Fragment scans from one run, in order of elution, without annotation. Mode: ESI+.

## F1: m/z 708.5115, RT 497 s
176.0690=43,295.1501=48,439.2062=135,495.2660=853,496.2695=210,551.3267=920,552.3306=366,553.3328=77,607.3900=999,608.3909=350,609.3914=98,610.4026=48,663.4505=794,664.4576=365,665.4599=63,708.5022=50

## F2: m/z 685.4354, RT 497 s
685.4353=999

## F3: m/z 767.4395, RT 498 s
102.1282=220,685.4364=999,686.4374=331,687.4438=81

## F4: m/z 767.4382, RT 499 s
102.1285=278,685.4364=999,686.4383=477,687.4427=86

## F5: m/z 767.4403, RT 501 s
102.1291=222,685.4362=999,686.4421=374,687.4434=96

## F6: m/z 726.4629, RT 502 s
685.4370=999,686.4404=473,687.4429=114

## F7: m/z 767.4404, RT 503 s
102.1284=289,685.4365=999,686.4407=406,687.4420=86

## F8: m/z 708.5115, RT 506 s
90.9790=52,176.0657=51,181.0852=63,196.9953=75,207.0971=58,211.0967=52,237.1125=78,439.2052=143,495.2674=684,496.2701=316,497.2704=83,551.3291=999,552.3317=363,553.3476=66,607.3925=973,608.3934=463,609.3973=247,663.4543=799,664.4576=500,665.4616=152,705.3960=50,705.4324=65

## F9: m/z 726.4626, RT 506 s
685.4365=999,686.4399=481,687.4435=127

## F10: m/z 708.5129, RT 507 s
176.0655=92,196.9965=80,222.1414=49,439.1953=75,461.2037=47,495.2622=721,496.2685=218,551.3273=999,552.3317=454,607.3920=854,608.3934=350,609.4005=125,663.4536=652,664.4523=380,665.4551=101,705.4222=47

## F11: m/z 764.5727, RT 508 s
102.1283=429,103.1321=41,685.4369=999,686.4402=392,687.4444=51

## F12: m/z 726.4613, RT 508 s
685.4350=999,686.4384=492,687.4418=116

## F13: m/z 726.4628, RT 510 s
685.4364=999,686.4397=463,687.4418=124

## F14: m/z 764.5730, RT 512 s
102.1287=596,685.4382=999,686.4396=288

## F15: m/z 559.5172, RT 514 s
107.9700=8,137.0552=7,177.1042=7,179.0689=7,195.0959=7,197.0800=13,295.1505=10,311.1430=9,313.1548=7,557.3720=8,557.4550=8,559.5173=999

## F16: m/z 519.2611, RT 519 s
123.0418=48,123.1188=56,137.0573=43,281.1297=31,349.1946=27,357.1519=37,437.2127=40,517.3782=98,519.2603=999

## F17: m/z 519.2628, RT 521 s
176.0665=61,237.1102=47,251.1231=29,255.1237=26,517.3796=33,519.2626=999

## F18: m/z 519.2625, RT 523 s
107.9696=31,123.1185=31,137.0591=40,176.0681=77,235.1359=48,237.1092=30,437.1968=30,517.3691=57,517.4203=40,519.2634=999

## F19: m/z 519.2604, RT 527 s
123.0399=43,176.0650=118,235.1321=35,255.1207=47,517.3002=29,517.3689=56,519.2631=999

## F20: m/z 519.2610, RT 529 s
123.0417=40,137.0566=36,176.0661=73,237.1159=40,295.1474=37,345.1719=40,437.1940=51,461.3626=35,517.3733=34,519.2607=999

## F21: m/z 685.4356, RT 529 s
359.0306=5,685.4362=999

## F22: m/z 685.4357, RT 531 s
685.4353=999

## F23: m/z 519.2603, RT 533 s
137.0547=27,151.1118=27,162.0530=31,165.0553=29,173.0215=33,175.0345=29,176.0720=48,181.0827=58,196.9951=33,237.1080=66,267.1171=26,305.2439=26,309.1674=28,429.3203=27,517.3724=53,517.4717=26,519.2612=999

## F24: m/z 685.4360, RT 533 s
685.4357=999

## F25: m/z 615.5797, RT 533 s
123.0437=35,176.0676=19,196.0807=19,197.0759=61,283.1146=22,295.1662=19,443.1963=18,612.4282=32,613.3127=19,613.5477=22,615.5801=999

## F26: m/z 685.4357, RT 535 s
685.4357=999

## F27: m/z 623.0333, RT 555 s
184.8873=47,269.8675=49,287.9452=55,289.9480=46,311.9537=41,331.9555=111,351.9607=115,371.9634=53,393.9711=64,411.9796=51,413.9731=70,415.9682=118,455.9889=191,457.9809=53,475.9916=151,476.9901=47,477.9897=334,478.9901=107,540.0065=830,541.0046=112,558.0141=246,623.0324=999

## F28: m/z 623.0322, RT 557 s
80.9491=61,184.8898=223,242.8501=106,244.9576=54,269.8657=44,300.8101=54,331.9520=81,333.9485=48,351.9619=80,353.9565=55,393.9716=187,413.9778=166,415.9702=109,455.9850=173,457.9835=55,475.9916=163,477.9893=336,540.0056=874,541.0122=78,558.0189=303,579.9211=91,623.0322=999

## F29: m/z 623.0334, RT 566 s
331.9523=70,351.9621=85,393.9691=130,413.9766=113,415.9739=94,455.9879=138,457.9860=65,475.9938=197,477.9891=341,540.0066=900,541.0071=107,558.0170=328,623.0320=999

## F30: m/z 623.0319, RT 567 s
289.9421=55,331.9546=118,351.9598=75,393.9711=191,413.9755=120,415.9727=156,455.9858=170,457.9863=58,475.9931=186,477.9895=379,540.0069=961,541.0118=94,558.0165=314,623.0322=999

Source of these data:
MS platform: impact HD
Run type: blank
Data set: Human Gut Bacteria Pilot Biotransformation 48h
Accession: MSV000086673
